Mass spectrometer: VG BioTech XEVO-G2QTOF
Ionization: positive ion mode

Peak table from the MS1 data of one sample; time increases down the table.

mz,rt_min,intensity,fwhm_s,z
112.522,8.59,3.4e2,1,-
223.988,8.59,3.4e2,1,-
91.503,8.60,4.3e2,1,-
110.519,8.60,3.4e2,0,-
141.984,8.60,7.5e2,3,-
116.069,8.61,4.7e2,0,-
165.983,8.61,3.9e2,2,-
115.964,8.61,3.6e2,1,-
116.072,8.62,4.1e2,1,-
111.116,8.62,4.0e2,1,-
112.522,8.64,5.2e2,2,-
128.952,8.64,5.0e2,2,-
241.886,8.64,4.3e2,1,-
156.993,8.64,3.6e2,1,-
111.118,8.64,5.4e2,3,-
169.981,8.64,3.7e2,1,-
182.963,8.65,3.6e2,4,-
201.976,8.65,3.4e2,1,-
154.992,8.65,3.9e2,3,-
223.986,8.65,4.0e2,1,-
156.991,8.66,3.7e2,1,-
284.915,8.66,4.4e2,2,-
171.150,8.66,3.6e2,2,-
143.961,8.66,3.9e2,1,-
113.965,8.67,3.7e2,2,-
154.991,8.67,5.3e2,1,-
223.990,8.67,4.2e2,1,-
113.962,8.68,4.6e2,1,-
102.127,8.68,3.6e2,1,-
130.968,8.68,6.3e2,4,-
171.151,8.68,3.3e2,2,-
160.984,8.69,3.6e2,1,-
241.886,8.70,3.8e2,2,-
156.993,8.70,3.4e2,2,-
186.980,8.70,6.3e2,1,-
223.992,8.70,3.9e2,1,-
165.984,8.71,3.5e2,2,-
113.019,8.71,6.9e2,3,-
131.534,8.72,3.6e2,3,-
158.003,8.72,4.0e2,1,-
